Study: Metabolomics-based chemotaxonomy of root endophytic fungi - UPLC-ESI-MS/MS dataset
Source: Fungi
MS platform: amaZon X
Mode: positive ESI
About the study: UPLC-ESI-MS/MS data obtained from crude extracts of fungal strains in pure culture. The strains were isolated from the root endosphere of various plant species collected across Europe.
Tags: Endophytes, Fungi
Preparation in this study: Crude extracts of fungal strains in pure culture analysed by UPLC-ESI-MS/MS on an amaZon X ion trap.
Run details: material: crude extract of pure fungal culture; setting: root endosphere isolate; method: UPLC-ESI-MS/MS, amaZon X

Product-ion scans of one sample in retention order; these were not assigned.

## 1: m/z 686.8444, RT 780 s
221.1157 (3)
223.0824 (2)
265.0633 (2)
299.0300 (3)
309.0078 (2)
327.0792 (2)
343.0848 (5)
343.2780 (4)
353.1404 (3)
371.1949 (3)
449.1944 (2)
459.2561 (30)
460.2217 (7)
537.4260 (4)
581.3516 (9)
625.4448 (3)
640.3226 (2)
667.9881 (3)
668.4188 (9)
669.3801 (100)
670.4001 (20)
671.0445 (2)

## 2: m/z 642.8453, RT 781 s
221.0631 (2)
265.1669 (3)
283.1638 (1)
299.2782 (7)
300.2375 (2)
309.1006 (3)
327.1896 (3)
343.2947 (6)
344.1802 (2)
353.1339 (3)
371.1676 (3)
397.1664 (1)
415.2062 (20)
416.1908 (3)
449.3907 (1)
537.3795 (5)
581.3670 (4)
582.3670 (2)
624.6298 (2)
625.3605 (100)
626.3347 (19)
627.4426 (2)

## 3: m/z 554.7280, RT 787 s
177.1006 (2)
221.0999 (3)
299.2752 (2)
327.2205 (14)
328.2022 (3)
343.0193 (2)
343.2934 (4)
449.2418 (1)
536.5332 (2)
537.3550 (100)
538.3178 (30)
539.2466 (2)

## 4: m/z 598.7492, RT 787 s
177.0801 (3)
177.9380 (2)
210.1098 (3)
210.8589 (1)
221.1038 (3)
265.1488 (2)
283.1328 (2)
284.1555 (1)
292.3038 (1)
297.7119 (1)
298.8613 (3)
299.1669 (1)
342.8439 (3)
343.2075 (3)
371.1964 (23)
372.1837 (2)
493.3525 (5)
537.3265 (5)
538.3489 (1)
581.3551 (100)
582.2777 (16)
583.3602 (3)

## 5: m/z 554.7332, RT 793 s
177.0351 (1)
221.1295 (3)
299.2188 (1)
327.1915 (14)
328.1215 (2)
342.6520 (1)
343.2480 (4)
344.3351 (1)
449.3297 (2)
536.4862 (1)
537.3281 (100)
538.2911 (32)
539.2725 (3)

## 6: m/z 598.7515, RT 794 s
177.0937 (2)
221.1108 (2)
255.2964 (2)
265.0745 (2)
283.2032 (3)
299.1574 (3)
309.0544 (2)
327.1441 (2)
343.2177 (5)
371.2375 (21)
372.2499 (4)
373.1456 (2)
425.3516 (1)
449.2444 (1)
473.2937 (2)
493.2867 (2)
537.4037 (2)
538.1186 (2)
580.2708 (1)
581.3199 (100)
582.3098 (18)
583.2434 (1)

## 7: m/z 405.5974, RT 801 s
126.9788 (3)
133.1412 (11)
141.0446 (1)
151.1422 (13)
155.0731 (2)
177.0774 (7)
195.1000 (100)
196.1191 (6)
211.1783 (1)
270.3139 (2)
294.2751 (1)
298.6884 (1)
299.0052 (3)
299.2786 (3)
300.2469 (1)
313.0540 (1)
317.2726 (1)
332.9642 (2)
342.3915 (1)
361.2310 (12)
392.9905 (1)

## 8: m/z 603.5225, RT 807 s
239.0983 (2)
243.1409 (1)
265.1008 (1)
439.2790 (1)
483.3501 (100)
484.3350 (28)
485.3465 (5)
499.3521 (4)
515.2052 (2)
523.3324 (19)
524.3494 (5)
525.3383 (1)

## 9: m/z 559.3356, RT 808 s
239.1511 (6)
255.2293 (23)
296.2983 (28)
297.3434 (7)
411.4177 (13)
427.2663 (6)
439.3049 (100)
440.3158 (20)
479.3922 (34)
480.3241 (10)
485.1611 (8)
514.2924 (7)
515.3367 (13)
539.9622 (14)
540.3088 (19)
541.0294 (8)
541.2458 (20)
542.3711 (30)
543.1056 (8)
543.3671 (8)
548.3472 (13)
549.0166 (6)

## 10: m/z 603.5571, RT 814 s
239.1060 (2)
370.2749 (2)
439.3171 (3)
483.3431 (100)
484.3729 (24)
485.3317 (2)
499.3578 (7)
500.3683 (2)
515.1910 (1)
523.3060 (16)
524.3318 (6)
563.0645 (1)
576.6586 (1)
586.4465 (1)
587.6522 (1)

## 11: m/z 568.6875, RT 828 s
221.0966 (3)
269.2565 (3)
283.1960 (2)
298.2551 (3)
313.1107 (3)
317.2253 (2)
327.1341 (10)
328.1166 (2)
357.1147 (4)
371.1872 (10)
435.2610 (2)
507.4004 (3)
509.3171 (2)
523.2532 (4)
524.3116 (2)
549.3876 (4)
550.5214 (35)
551.3929 (100)
552.3680 (33)
553.3439 (16)
555.9849 (15)
558.6924 (4)

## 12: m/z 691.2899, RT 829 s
218.1019 (3)
232.0983 (4)
336.1882 (14)
350.1723 (30)
351.1895 (8)
381.2192 (3)
463.2733 (12)
477.2668 (5)
563.2584 (26)
564.2058 (5)
571.3754 (100)
572.3913 (29)
573.4021 (8)
577.1826 (10)
578.2661 (5)
611.4412 (4)
612.5793 (4)
653.4000 (10)
654.3425 (4)
671.2368 (4)
673.2913 (6)
689.4055 (6)

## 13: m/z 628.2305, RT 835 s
219.2093 (2)
269.2262 (2)
283.2466 (7)
296.3448 (100)
297.3417 (16)
314.3549 (76)
315.2630 (13)
350.1550 (2)
355.0928 (10)
371.1641 (14)
372.1378 (2)
415.2765 (2)
428.9920 (2)
493.1488 (2)
591.2833 (3)
592.5991 (11)
593.4978 (7)
609.3929 (33)
610.0459 (3)
610.4475 (32)
611.5157 (12)
612.2164 (3)

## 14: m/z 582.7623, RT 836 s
177.1713 (2)
221.1650 (2)
239.1330 (1)
267.1105 (2)
283.2221 (2)
286.0485 (5)
298.7903 (2)
309.1163 (2)
327.1728 (26)
328.1490 (4)
358.3343 (1)
371.2198 (7)
407.2561 (2)
433.3563 (2)
507.3498 (1)
521.3257 (1)
563.4376 (4)
564.1909 (2)
564.5247 (3)
565.3563 (100)
566.3624 (19)
567.3035 (3)

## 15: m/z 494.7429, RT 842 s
162.1780 (1)
239.1115 (1)
243.2984 (2)
268.2086 (2)
270.3209 (100)
271.2841 (17)
283.2463 (3)
298.3151 (11)
343.9340 (1)
435.3357 (2)
449.2570 (1)
476.5019 (4)
477.3655 (32)
478.3635 (7)
479.2139 (3)
479.4499 (1)

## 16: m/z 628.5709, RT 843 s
223.0578 (11)
296.3256 (54)
314.3580 (59)
315.2881 (9)
355.0239 (30)
356.0854 (11)
371.1281 (42)
372.1648 (21)
415.2334 (46)
416.1998 (11)
439.3084 (8)
538.3036 (9)
565.1339 (8)
591.1719 (8)
593.3514 (14)
599.3213 (9)
609.3997 (26)
610.3680 (100)
611.4178 (60)
612.3559 (42)
613.3027 (15)
619.1505 (8)

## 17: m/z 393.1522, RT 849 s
113.1299 (13)
114.1169 (2)
149.0151 (100)
149.9471 (5)
150.9957 (3)
167.0081 (18)
168.0961 (3)
194.9631 (1)
260.1108 (9)
260.8318 (13)
261.7859 (5)
277.7412 (1)
278.2029 (1)
279.1265 (46)
280.0362 (6)
281.1525 (32)
282.1235 (4)
332.2420 (1)
335.3656 (2)
375.2842 (9)
376.9070 (7)
377.2507 (11)

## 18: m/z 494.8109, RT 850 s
177.1055 (2)
228.0727 (2)
239.1283 (8)
271.3282 (5)
283.1228 (16)
296.3521 (12)
297.3208 (3)
298.3427 (4)
313.2526 (2)
327.1854 (2)
365.2332 (2)
405.2405 (3)
433.2856 (2)
447.1909 (2)
449.2231 (4)
450.8040 (2)
453.1941 (6)
476.3840 (10)
476.7467 (3)
477.3600 (100)
478.3466 (33)
479.2838 (16)

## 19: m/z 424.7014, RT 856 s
128.1211 (2)
154.1980 (2)
296.3517 (10)
338.3361 (3)
350.3497 (16)
351.2920 (3)
352.3002 (3)
360.3782 (5)
361.3184 (1)
378.3643 (4)
388.3500 (1)
396.4121 (9)
397.4814 (2)
406.3796 (100)
407.3496 (32)
408.4434 (5)

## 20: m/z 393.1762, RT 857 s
113.0730 (14)
148.9908 (100)
150.0600 (7)
151.0783 (5)
167.0294 (21)
195.0676 (5)
250.9864 (13)
253.1653 (7)
260.0905 (5)
260.8892 (9)
268.2065 (12)
269.1955 (6)
278.3495 (5)
279.1310 (40)
280.0967 (5)
281.1851 (32)
321.1400 (7)
333.2111 (5)
335.1260 (4)
373.2550 (6)
375.2733 (20)
377.1553 (5)

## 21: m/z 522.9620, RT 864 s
209.0530 (3)
239.0531 (3)
270.3175 (93)
271.0733 (9)
272.0875 (2)
283.1268 (4)
290.2718 (4)
297.3073 (3)
298.3363 (100)
299.2977 (30)
343.7848 (3)
345.8662 (2)
385.2404 (2)
393.3067 (2)
419.2718 (2)
423.3030 (5)
425.2566 (2)
465.1469 (2)
477.4561 (2)
505.2210 (3)
507.3497 (3)
507.5898 (2)

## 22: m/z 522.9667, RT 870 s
197.0920 (4)
269.2455 (13)
270.3397 (91)
271.2892 (19)
272.3279 (5)
296.3395 (13)
297.1247 (8)
298.3163 (100)
309.0218 (6)
334.3661 (4)
390.2430 (4)
407.2930 (5)
465.3097 (9)
477.2802 (7)
503.2908 (6)
504.2324 (10)
504.5136 (5)
505.0232 (6)
505.3658 (33)
506.2641 (13)
507.1127 (8)
507.3944 (11)

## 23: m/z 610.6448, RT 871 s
241.7829 (1)
268.9482 (11)
269.9743 (4)
270.8967 (4)
284.9482 (8)
285.9861 (4)
343.2225 (2)
354.4263 (1)
355.0179 (100)
356.0042 (26)
356.9814 (11)
371.0433 (1)
373.0839 (1)
415.0081 (2)
449.3990 (1)
566.4790 (1)
592.4806 (2)
593.2156 (5)
593.4052 (2)
594.3036 (4)
601.0028 (1)

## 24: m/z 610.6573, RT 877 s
268.9370 (15)
269.9325 (4)
270.9243 (2)
285.0204 (9)
285.9339 (4)
286.9373 (2)
298.8812 (1)
355.0227 (100)
356.0323 (27)
357.0347 (14)
371.0573 (1)
373.8712 (1)
414.9659 (2)
449.3604 (2)
489.0070 (1)
563.2867 (1)
591.5343 (3)
592.3328 (2)
592.5389 (1)
593.0775 (3)
593.3523 (6)
594.3036 (1)

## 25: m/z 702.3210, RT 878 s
223.0725 (11)
225.0194 (5)
268.8830 (10)
284.9078 (3)
354.6813 (4)
355.0298 (25)
356.0179 (9)
360.1875 (4)
371.0794 (16)
371.6717 (3)
372.0682 (7)
429.0266 (100)
430.0609 (33)
445.0481 (36)
446.0853 (12)
655.3759 (9)
665.8889 (5)
666.2567 (4)
666.4429 (3)
666.9850 (4)
667.4717 (3)
683.3878 (7)

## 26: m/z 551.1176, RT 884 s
283.1232 (3)
296.3036 (3)
297.3369 (2)
298.3485 (100)
299.2309 (10)
340.6782 (1)
341.2085 (3)
378.9280 (2)
446.3968 (2)
488.9909 (1)
505.1466 (1)
523.1797 (1)
533.3311 (1)
534.4850 (4)
534.6591 (2)
535.3837 (73)
536.3030 (1)

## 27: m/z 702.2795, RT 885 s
223.0931 (10)
268.9916 (8)
350.1348 (8)
354.9886 (27)
371.0829 (19)
429.0536 (100)
430.0508 (20)
444.7211 (7)
445.0750 (37)
446.0019 (18)
473.5233 (7)
503.1812 (14)
577.2487 (7)
588.3488 (11)
655.3293 (71)
656.3558 (22)
665.3776 (20)
682.2889 (7)
683.3653 (61)
684.3889 (12)
685.3781 (17)
691.5797 (12)

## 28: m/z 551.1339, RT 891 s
283.1485 (2)
287.2097 (1)
296.3593 (3)
298.3566 (100)
310.3033 (1)
341.1909 (3)
385.2326 (2)
392.1499 (1)
403.1196 (1)
423.4194 (2)
453.1507 (1)
476.0844 (1)
499.5222 (1)
503.1488 (1)
505.1163 (1)
515.3350 (2)
531.3530 (2)
532.3806 (3)
533.1487 (5)
534.5247 (2)
535.3946 (51)
541.3967 (1)

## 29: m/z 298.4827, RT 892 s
111.0530 (28)
153.1763 (16)
170.0845 (19)
175.0918 (100)
184.1152 (22)
185.0218 (77)
212.1157 (18)
223.1780 (35)
226.0845 (55)
234.0247 (38)
237.2034 (33)
240.8660 (21)
243.0843 (22)
251.2716 (35)
252.7728 (48)
253.1836 (28)
256.2407 (33)
270.0842 (44)
278.8971 (49)
279.1979 (40)
280.0593 (89)
281.0882 (41)

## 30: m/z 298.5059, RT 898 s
130.0843 (27)
153.0534 (24)
157.0844 (22)
177.0609 (13)
183.0838 (13)
198.2403 (22)
199.0840 (16)
200.1778 (13)
201.0531 (32)
223.1156 (23)
245.1471 (21)
250.8520 (19)
253.0490 (17)
253.2025 (14)
261.2354 (12)
263.1777 (18)
268.3113 (21)
278.1780 (32)
279.1437 (19)
280.1298 (100)
281.1431 (20)
283.1156 (24)

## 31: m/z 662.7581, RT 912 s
218.1069 (11)
236.1315 (3)
255.2548 (3)
283.3243 (23)
336.1394 (60)
337.1521 (7)
354.1876 (5)
405.1949 (9)
449.2312 (19)
459.4474 (3)
489.3039 (16)
490.4382 (5)
491.2884 (3)
495.2159 (47)
496.2360 (18)
543.3516 (5)
549.2664 (59)
550.2831 (10)
551.2759 (100)
552.2787 (18)
607.2852 (64)
608.3710 (8)

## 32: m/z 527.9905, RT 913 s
177.0461 (4)
189.0790 (5)
191.1100 (3)
231.1392 (19)
245.1931 (3)
249.0552 (3)
255.1693 (3)
261.3029 (4)
263.1518 (5)
296.2914 (5)
327.2290 (43)
328.1839 (5)
329.1229 (3)
395.3300 (4)
413.2953 (13)
414.2199 (5)
493.3185 (100)
494.3362 (35)
509.3374 (49)
510.3540 (18)
511.3023 (87)
512.3547 (22)

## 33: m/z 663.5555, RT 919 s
336.1906 (4)
489.3239 (6)
495.2501 (29)
496.2666 (14)
497.2689 (3)
549.2678 (3)
550.3077 (1)
551.3144 (80)
552.3000 (33)
553.3353 (5)
607.3185 (100)
608.3004 (27)
609.3224 (1)

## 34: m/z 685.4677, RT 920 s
196.1268 (2)
210.1169 (2)
299.1177 (3)
383.1941 (4)
384.1693 (3)
405.1859 (5)
445.0773 (2)
459.3101 (2)
493.4539 (4)
494.3730 (3)
515.4171 (14)
640.3643 (16)
641.3134 (6)
664.7036 (3)
665.2850 (3)
665.5685 (4)
666.3997 (4)
667.5582 (2)
668.3477 (100)
669.3572 (40)
670.4269 (3)
681.4729 (2)

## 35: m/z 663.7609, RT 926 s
440.0849 (1)
495.2390 (31)
496.2179 (17)
497.2433 (5)
549.1807 (2)
549.4666 (3)
550.3071 (2)
551.2454 (84)
551.8818 (1)
552.2614 (38)
552.8070 (2)
553.2828 (7)
607.2977 (100)
607.9084 (3)
608.3036 (26)
609.4788 (5)

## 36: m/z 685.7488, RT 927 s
196.1187 (4)
219.9732 (3)
307.2089 (3)
343.1360 (2)
397.1467 (5)
415.1469 (4)
415.9306 (2)
428.2415 (4)
429.1095 (3)
459.1470 (2)
479.2449 (3)
495.5601 (3)
565.2753 (2)
584.3969 (3)
613.2725 (4)
640.3542 (27)
641.2629 (5)
642.4473 (3)
667.4402 (6)
668.3041 (100)
669.3735 (38)
670.0314 (2)

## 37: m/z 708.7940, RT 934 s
227.2509 (2)
377.2710 (2)
425.2369 (2)
548.3656 (1)
551.3017 (3)
552.3001 (5)
607.3104 (30)
608.3064 (20)
609.1538 (2)
609.3824 (2)
639.5070 (3)
659.5943 (2)
660.5278 (1)
663.3957 (100)
664.3549 (38)
665.3932 (2)

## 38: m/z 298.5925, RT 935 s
104.9943 (50)
106.9906 (95)
108.1119 (21)
109.1101 (83)
153.0818 (25)
170.2094 (82)
176.9960 (84)
182.0845 (22)
185.1505 (23)
195.1190 (36)
214.1467 (36)
238.2714 (46)
239.0902 (50)
244.1155 (34)
246.8656 (33)
251.1470 (40)
254.2846 (40)
256.1786 (31)
279.1646 (100)
280.2757 (87)
281.1250 (92)
296.2402 (36)

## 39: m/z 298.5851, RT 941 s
133.0009 (28)
138.9546 (4)
171.1155 (12)
182.0842 (69)
184.0581 (20)
187.1768 (29)
203.2087 (29)
209.1782 (23)
228.1772 (19)
239.1700 (28)
241.3028 (24)
242.1200 (20)
253.0880 (12)
269.1780 (12)
277.0529 (42)
278.0211 (13)
279.2364 (100)
279.8448 (30)
280.1220 (89)
281.0620 (49)
282.2719 (10)
285.3343 (36)

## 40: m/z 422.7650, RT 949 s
195.0645 (5)
221.9283 (3)
239.1774 (16)
332.3446 (11)
333.3622 (6)
334.3596 (47)
335.3126 (7)
336.2069 (4)
341.2812 (3)
350.3405 (100)
351.3503 (35)
352.3716 (6)
377.3129 (12)
378.3143 (4)
388.1343 (3)
395.1339 (4)
404.3183 (6)
404.9943 (8)
405.3086 (52)
406.3145 (13)
406.9577 (8)
407.2855 (25)

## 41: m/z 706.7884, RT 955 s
251.1476 (4)
253.2281 (3)
267.1722 (2)
277.3363 (2)
305.2585 (2)
311.3000 (5)
375.2187 (5)
377.3043 (100)
378.2425 (22)
393.3229 (23)
394.3438 (7)
395.1763 (2)
411.2779 (3)
525.3658 (2)
551.2894 (3)
587.3920 (3)
607.2469 (4)
639.4370 (7)
663.2573 (3)
688.2720 (3)
689.4785 (3)
696.8355 (3)

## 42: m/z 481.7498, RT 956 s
133.0712 (2)
177.0981 (1)
226.2406 (2)
239.1278 (2)
240.0697 (2)
283.1465 (25)
284.0396 (2)
325.2181 (13)
326.2240 (4)
355.1895 (100)
356.2019 (20)
357.1718 (4)
422.3352 (1)
435.3169 (2)
436.1988 (2)
453.3047 (3)
462.4146 (1)
463.4064 (4)
464.2754 (2)
464.4485 (2)
465.3000 (49)
466.3649 (6)

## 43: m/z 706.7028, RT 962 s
249.0552 (3)
251.1779 (4)
253.1857 (2)
278.2004 (2)
291.2008 (2)
375.2353 (2)
377.3105 (100)
378.3094 (20)
393.2935 (25)
394.2435 (4)
406.1916 (2)
411.3291 (6)
540.3438 (3)
551.3202 (2)
587.3138 (3)
607.3174 (7)
622.2076 (2)
639.4526 (7)
663.4908 (2)
680.4296 (3)
688.3948 (3)
704.3405 (3)

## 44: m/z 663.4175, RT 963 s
218.1171 (6)
219.1112 (3)
283.1592 (3)
297.3393 (3)
336.1607 (38)
337.1473 (11)
354.2195 (5)
449.2412 (15)
450.1914 (3)
462.2661 (3)
495.2910 (24)
496.2675 (25)
543.3885 (5)
549.2772 (64)
550.2494 (20)
551.2660 (88)
552.2596 (32)
607.3052 (100)
608.3136 (39)
644.2337 (5)
650.5788 (3)
661.3605 (3)

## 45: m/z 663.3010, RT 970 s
218.0572 (9)
283.2879 (6)
284.1536 (4)
297.2783 (10)
336.1602 (60)
337.1786 (16)
354.2067 (9)
449.2890 (28)
450.2475 (3)
495.2288 (38)
496.2488 (20)
503.0220 (3)
541.4491 (10)
542.4553 (4)
543.3708 (8)
549.2446 (57)
550.2655 (11)
551.2554 (100)
552.2690 (46)
607.3491 (95)
608.3138 (38)
643.6193 (4)

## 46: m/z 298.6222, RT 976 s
124.1152 (18)
131.0840 (36)
135.8961 (33)
149.1157 (22)
153.0525 (25)
172.9910 (47)
184.1757 (74)
195.1779 (41)
199.1779 (32)
237.0841 (41)
243.2716 (26)
252.9692 (90)
253.2455 (61)
254.2404 (10)
256.2188 (24)
261.0619 (100)
261.2076 (77)
264.1468 (38)
279.1595 (86)
279.8647 (20)
280.9541 (8)
281.2655 (24)

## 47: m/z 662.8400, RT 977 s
218.1504 (10)
336.1568 (48)
337.2074 (13)
354.2140 (4)
425.3396 (6)
444.6778 (5)
449.3163 (11)
451.2681 (5)
481.0362 (4)
481.8990 (5)
495.2524 (42)
496.2453 (13)
541.4000 (5)
543.3082 (7)
549.2614 (67)
550.2427 (16)
551.2546 (100)
552.2724 (27)
559.3389 (4)
607.3040 (73)
608.3519 (13)
651.0286 (9)

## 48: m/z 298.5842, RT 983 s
111.1469 (10)
123.1156 (11)
124.8375 (9)
152.9276 (15)
164.1771 (5)
196.0836 (9)
212.2156 (14)
232.9341 (6)
238.9901 (16)
240.2074 (5)
243.1773 (11)
247.2098 (23)
251.1469 (17)
253.1153 (5)
263.1151 (12)
263.9892 (3)
270.0927 (9)
278.8974 (15)
279.2142 (16)
280.0889 (100)
281.1068 (28)
281.3472 (6)

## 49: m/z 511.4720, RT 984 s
147.0169 (1)
175.0867 (1)
296.3441 (33)
297.3550 (7)
298.3412 (1)
327.2151 (5)
425.3607 (14)
426.4394 (6)
437.4141 (1)
443.3700 (100)
444.3344 (31)
445.3260 (3)
455.2093 (1)
493.0245 (1)
493.3553 (12)
494.3515 (4)
495.3117 (5)

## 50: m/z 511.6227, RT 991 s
175.0711 (1)
215.1950 (2)
221.0609 (1)
239.1581 (1)
283.1825 (4)
296.3369 (35)
297.3526 (7)
298.3444 (1)
311.2269 (1)
327.1744 (6)
425.3888 (11)
426.3664 (5)
427.4137 (2)
437.3625 (1)
443.3417 (100)
444.3289 (30)
445.3452 (4)
455.1928 (1)
493.3698 (23)
494.4372 (8)
495.3535 (14)
496.3369 (2)

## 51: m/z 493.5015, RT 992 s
255.3202 (3)
269.0568 (9)
270.2064 (4)
283.3315 (6)
343.2074 (3)
381.2601 (100)
382.2103 (17)
413.3326 (7)
420.3964 (39)
421.3607 (11)
422.3926 (7)
425.3459 (4)
434.3914 (5)
447.3829 (3)
449.2775 (7)
462.2874 (3)
474.3329 (5)
475.2585 (12)
476.3065 (8)
477.1165 (4)
477.3738 (6)
478.2960 (3)

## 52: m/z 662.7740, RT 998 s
218.1796 (6)
283.3035 (4)
309.1688 (4)
336.1526 (50)
337.1846 (12)
354.1765 (8)
449.2128 (25)
450.3053 (5)
495.2086 (57)
496.2625 (20)
498.2107 (3)
543.2000 (6)
543.4608 (6)
549.2550 (82)
550.2635 (16)
551.2570 (100)
552.2803 (24)
605.3867 (3)
607.3218 (69)
608.3027 (14)
628.5089 (3)
644.2725 (3)

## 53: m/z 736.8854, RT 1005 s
236.1113 (21)
276.2269 (16)
280.2444 (13)
456.3395 (100)
457.3119 (23)
457.4577 (9)
474.3802 (55)
475.3525 (12)
480.4034 (48)
481.3331 (10)
498.3256 (17)
499.4185 (10)
510.6605 (13)
538.4858 (97)
539.4774 (46)
540.4993 (10)
556.4961 (71)
557.4694 (17)
558.5483 (22)
559.4999 (8)
574.5406 (29)
575.4001 (9)

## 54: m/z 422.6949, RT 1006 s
133.1009 (2)
134.1212 (17)
135.1640 (3)
148.1200 (10)
149.1197 (2)
162.1335 (2)
239.1113 (5)
296.2058 (4)
322.2816 (7)
323.2747 (2)
336.2357 (100)
337.2394 (30)
338.2298 (2)
350.2864 (10)
351.2990 (8)
364.2760 (2)
365.2570 (4)
378.2190 (2)
405.2624 (11)
406.0299 (2)
406.2987 (2)
407.3153 (4)

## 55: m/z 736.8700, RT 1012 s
236.1013 (19)
237.1907 (4)
359.3069 (2)
456.3645 (100)
457.3314 (31)
458.3238 (5)
474.3958 (55)
475.4110 (14)
480.3728 (47)
481.3308 (12)
482.3556 (2)
498.3369 (13)
499.3371 (5)
499.5315 (2)
500.4496 (2)
510.6005 (2)
538.4924 (8)
539.4457 (8)
556.4762 (6)
557.4561 (4)
574.4568 (4)
575.4565 (2)

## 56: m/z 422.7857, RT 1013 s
120.1425 (2)
134.1329 (8)
148.1342 (13)
162.1113 (3)
239.1340 (10)
296.2336 (2)
321.1389 (2)
322.2343 (11)
323.2567 (3)
336.2700 (100)
337.2557 (33)
338.2236 (6)
350.2863 (12)
351.2848 (11)
352.3193 (3)
364.2726 (3)
365.2672 (2)
377.2831 (2)
378.3294 (2)
405.3435 (14)
406.2166 (3)
407.2776 (14)

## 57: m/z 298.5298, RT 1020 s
111.0557 (28)
123.0530 (16)
139.1470 (16)
163.0845 (14)
175.0722 (30)
180.2080 (47)
182.1147 (16)
182.9906 (27)
184.0528 (20)
191.2402 (15)
219.0842 (32)
237.2575 (25)
239.2415 (20)
252.2405 (34)
253.1967 (13)
261.0535 (38)
268.2407 (23)
279.1806 (100)
280.0189 (31)
280.7794 (47)
281.1570 (33)
282.2686 (26)

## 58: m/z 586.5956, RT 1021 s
281.3075 (3)
283.1015 (2)
297.1780 (1)
337.1174 (1)
371.2040 (2)
372.1974 (1)
385.3170 (2)
415.2008 (2)
463.5565 (1)
474.3181 (71)
475.3229 (30)
476.3363 (6)
530.3332 (100)
530.8717 (1)
531.3092 (28)
532.3131 (3)
532.9907 (1)
553.1693 (1)
558.2599 (2)
568.3624 (3)
569.2952 (4)

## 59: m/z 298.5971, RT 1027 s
124.9902 (28)
133.0575 (21)
135.0220 (42)
141.1526 (29)
152.9909 (38)
180.1152 (25)
181.0220 (22)
229.0486 (24)
237.1156 (28)
239.1783 (56)
242.1158 (17)
242.9906 (34)
251.1580 (54)
252.9988 (54)
254.2980 (41)
263.1125 (22)
269.2721 (55)
278.2406 (18)
279.0530 (40)
280.1131 (100)
280.9316 (35)
282.3352 (29)

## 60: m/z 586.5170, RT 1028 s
281.2383 (25)
283.2161 (6)
297.2328 (4)
311.3118 (4)
315.1563 (4)
370.8486 (4)
371.1590 (40)
372.2204 (11)
474.2765 (66)
475.2755 (31)
476.3388 (5)
487.2390 (5)
530.2996 (100)
531.3024 (26)
532.3080 (5)
558.3821 (5)
567.3248 (21)
568.3477 (15)
569.2183 (6)
569.4014 (4)
570.2938 (5)
570.5593 (3)

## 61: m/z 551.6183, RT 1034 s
297.2677 (1)
299.3250 (1)
362.3334 (100)
363.3585 (24)
364.3544 (2)
378.3267 (16)
379.3109 (5)
380.2748 (2)
535.3392 (4)

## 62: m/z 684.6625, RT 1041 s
268.9833 (5)
284.9839 (2)
325.0427 (3)
326.0081 (2)
342.9927 (3)
355.0447 (21)
356.0137 (6)
357.0226 (3)
358.9742 (7)
359.9153 (2)
360.9297 (2)
362.2192 (2)
374.0047 (2)
375.1689 (2)
393.6678 (2)
429.0329 (100)
429.7111 (2)
430.0504 (32)
431.0397 (13)
640.2665 (3)
668.3427 (13)
669.4018 (2)

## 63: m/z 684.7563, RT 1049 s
268.9869 (6)
270.9402 (3)
284.9140 (4)
324.9252 (6)
355.0279 (26)
356.0606 (4)
357.0264 (3)
358.9386 (4)
359.2939 (2)
359.9143 (5)
360.3151 (2)
361.3892 (3)
369.0447 (2)
374.9914 (4)
429.0488 (100)
430.0260 (27)
430.9956 (12)
445.0040 (2)
459.2346 (2)
640.3850 (3)
668.2794 (10)
669.2094 (2)
